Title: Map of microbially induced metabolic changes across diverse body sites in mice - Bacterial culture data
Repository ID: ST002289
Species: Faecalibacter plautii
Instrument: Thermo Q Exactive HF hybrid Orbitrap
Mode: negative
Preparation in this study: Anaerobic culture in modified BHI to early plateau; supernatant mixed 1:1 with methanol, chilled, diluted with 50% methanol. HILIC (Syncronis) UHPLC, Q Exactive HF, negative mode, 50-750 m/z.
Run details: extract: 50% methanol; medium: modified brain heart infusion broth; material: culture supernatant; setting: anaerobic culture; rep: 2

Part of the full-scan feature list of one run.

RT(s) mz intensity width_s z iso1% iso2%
29 420.248 8.2e5 3 1 23 -
29 374.243 1.1e5 2 - - -
33 223.027 1.3e5 2 - - -
34 134.894 6.9e5 13 - - -
35 89.024 8.9e5 5 1 3 -
35 99.925 8.7e5 5 1 0 2
35 112.985 6.4e5 5 1 1 -
35 190.928 3.2e5 4 1 3 48
35 91.003 2.7e5 6 1 2 -
35 183.933 2.4e5 4 1 2 -
35 146.938 2.3e5 4 1 2 4
35 128.035 1.7e5 5 1 4 -
35 146.923 1.5e5 3 - - -
35 83.025 1.4e5 5 - - -
35 171.946 1.2e5 5 - - -
39 144.045 2.4e5 4 1 8 -
39 130.944 2.0e5 8 - - -
41 83.025 1.7e5 4 - - -
41 150.055 1.1e5 4 1 8 -
41 112.985 5.1e5 4 - - -
41 183.933 2.4e5 3 - - -
41 136.891 2.2e5 13 - - -
41 128.035 1.4e5 4 - - -
42 197.807 1.0e6 10 1 2 48
42 195.810 8.4e5 10 1 2 -
42 312.835 2.9e5 7 1 2 4
42 140.035 1.2e5 3 - - -
42 136.040 1.2e5 2 - - -
43 105.960 1.8e6 4 - - -
43 90.009 1.1e6 3 - - -
43 298.941 9.3e5 3 1 4 4
43 118.004 5.0e5 4 - - -
43 121.981 1.3e5 4 - - -
43 117.919 1.3e5 94 - - -
44 200.858 9.6e5 4 - - -
44 234.819 5.1e5 3 - - -
44 244.847 3.1e5 4 - - -
44 201.858 2.0e5 4 1 4 2
44 236.816 1.4e5 4 - - -
44 235.819 1.1e5 3 1 6 26
44 105.989 1.7e6 3 - - -
44 231.930 4.4e5 9 1 4 3
44 96.960 2.6e5 4 - - -
44 59.996 1.5e5 3 - - -
44 98.949 1.4e5 3 - - -
44 130.944 1.3e5 4 - - -
44 157.900 1.1e5 5 1 16 -
45 116.928 1.9e6 7 - - -
45 185.924 2.6e5 4 - - -
45 117.928 2.0e5 7 1 6 -
45 124.954 1.7e5 4 - - -
46 85.999 5.7e5 4 - - -
46 139.931 2.1e5 4 - - -
47 216.853 1.6e5 6 - - -
49 135.970 2.4e5 4 1 2 4
49 155.873 1.5e5 5 - - -
49 316.737 1.3e5 13 - - -
49 247.808 1.2e5 4 - - -
50 131.071 1.7e5 3 - - -
50 228.123 1.5e5 2 - - -
51 99.925 5.7e5 14 - - -
51 145.050 1.7e5 4 - - -
52 312.835 2.2e5 14 1 20 5
55 89.024 1.8e6 5 1 3 -
55 229.032 1.3e5 3 1 8 -
55 161.045 1.1e5 4 1 7 -
56 200.092 5.0e5 4 1 8 -
56 156.102 1.3e5 4 1 7 -
56 112.985 3.2e5 10 1 2 -
57 197.807 4.3e5 10 1 2 48
57 195.810 3.5e5 10 1 2 -
57 200.128 2.7e5 4 1 10 -
58 163.039 2.4e5 6 1 8 18
59 234.819 2.0e5 8 - - -
66 111.020 4.6e6 12 1 4 1
69 105.960 1.5e5 5 - - -
81 186.076 1.4e5 7 1 8 -
85 147.066 2.0e5 13 1 6 -
85 218.085 1.5e5 9 1 9 4
88 158.045 1.2e5 8 1 6 -
91 234.112 3.1e5 10 1 13 1
92 343.138 1.7e5 27 1 18 -
99 169.991 6.1e5 5 1 6 4
99 172.097 5.9e5 11 1 9 1
99 126.001 5.0e5 5 1 5 3
102 128.017 1.4e6 7 1 5 4
102 84.009 1.9e5 9 - - -
103 172.007 3.9e5 6 1 5 3
103 158.082 3.4e5 14 1 6 -
103 271.931 1.2e5 5 1 7 4
108 241.118 1.3e5 16 1 10 -
108 116.035 1.3e5 11 1 3 -
110 73.029 1.6e5 8 - - -
111 117.019 3.2e6 13 1 4 1
117 135.970 1.5e5 23 - - -
120 178.050 3.9e5 8 1 10 -
125 84.009 1.2e5 9 - - -
139 225.087 3.1e6 16 1 11 1
140 241.118 1.1e6 21 1 12 1
154 206.081 2.3e5 13 1 12 1
157 202.108 1.5e5 15 1 9 -
159 130.050 3.3e5 14 - - -
162 190.053 5.4e5 14 1 7 4
162 227.103 4.6e5 18 1 10 1
162 131.071 1.2e5 48 - - -
172 122.024 3.5e5 15 1 5 -
174 228.033 2.2e5 12 1 9 -
176 259.074 1.3e5 22 - - -
191 89.040 1.4e5 3 - - -
192 89.040 1.6e5 3 - - -
192 89.009 1.2e5 4 - - -
192 227.103 1.2e6 9 1 10 1
193 201.037 5.2e5 27 1 6 1
193 99.925 3.5e5 48 - - -
193 83.025 2.4e5 5 1 3 -
193 165.055 1.3e5 7 1 8 -
194 89.024 2.6e7 34 1 3 1
194 84.009 9.9e5 8 1 2 -
194 129.016 1.5e5 9 1 3 -
194 103.040 1.2e5 38 1 5 -
194 90.027 8.5e5 16 - - -
194 157.011 3.7e5 29 1 3 -
195 258.097 2.7e5 7 1 10 -
195 75.008 2.7e5 40 - - -
196 100.933 6.2e6 32 - - -
196 188.949 8.1e5 31 1 3 2
196 101.933 6.6e5 32 - - -
196 98.939 3.2e5 32 - - -
196 102.932 1.7e5 32 1 3 -
196 89.009 1.6e5 3 - - -
196 89.040 1.2e5 4 - - -
197 200.858 2.5e5 9 - - -
197 234.819 1.2e5 7 - - -
197 89.008 1.6e5 3 - - -
199 89.040 1.1e5 5 - - -
200 89.040 1.6e5 5 - - -
201 225.087 1.1e6 10 1 9 1
201 114.019 3.7e5 8 1 4 -
201 89.009 1.6e5 5 - - -
202 211.071 9.6e5 10 1 9 1
202 89.040 1.6e5 3 1 4 -
204 89.040 1.4e5 3 1 5 -
205 275.102 1.4e5 11 - - -
205 118.004 1.2e5 5 - - -
207 90.010 1.6e5 3 1 6 -
207 89.040 1.3e5 5 - - -
207 213.087 5.9e5 9 - - -
207 89.009 1.4e5 4 - - -
208 90.009 2.7e5 4 1 4 -
209 90.027 5.8e5 3 - - -
209 105.960 5.1e5 8 - - -
209 89.008 1.4e5 7 - - -
210 89.040 1.5e5 3 - - -
210 126.904 5.0e5 13 - - -
210 316.738 1.2e5 10 - - -
211 244.081 7.1e5 6 1 10 1
211 200.092 2.1e5 6 1 7 -
213 197.807 7.0e5 25 - - -
213 105.989 6.7e5 7 - - -
213 199.804 3.3e5 35 1 2 19
214 116.920 2.2e5 9 - - -
214 89.009 1.2e5 5 - - -
214 89.040 1.2e5 4 - - -
216 261.087 3.6e5 7 1 15 -
216 269.087 3.1e5 36 1 10 -
216 245.059 2.4e5 6 1 9 5
217 134.894 1.1e6 8 - - -
217 136.891 3.4e5 8 - - -
217 135.894 1.3e5 8 1 4 26
218 183.933 6.6e5 10 1 2 2
218 99.925 5.9e5 41 1 6 2
218 85.999 2.1e5 6 - - -
218 241.972 1.1e5 14 1 7 -
218 243.967 2.4e6 14 1 6 3
218 244.967 2.7e5 14 - - -
218 155.951 1.3e5 12 - - -
219 152.022 1.6e5 4 - - -
220 173.092 2.8e5 8 1 7 -
221 199.071 2.2e6 8 1 8 1
221 130.087 4.0e5 8 1 6 -
221 187.006 2.2e5 5 1 7 4
221 315.118 7.3e5 7 1 13 1
221 116.920 1.4e5 10 - - -
222 250.950 2.2e5 14 1 6 -
222 236.041 1.8e5 12 - - -
222 263.038 1.5e5 14 1 9 -
223 151.025 1.7e7 12 1 5 -
223 152.022 2.4e5 4 1 4 -
225 162.022 1.5e5 5 1 4 -
228 179.055 2.4e5 19 - - -
229 180.878 2.3e5 4 - - -
229 220.813 1.9e5 5 - - -
229 171.946 1.2e5 34 - - -
230 218.817 1.3e5 3 - - -
231 199.072 3.2e5 5 - - -
231 137.035 6.0e5 10 1 6 -
231 148.007 2.6e5 7 1 3 3
231 183.933 1.4e5 5 - - -
232 149.045 2.5e5 12 1 5 -
232 239.076 1.9e5 9 - - -
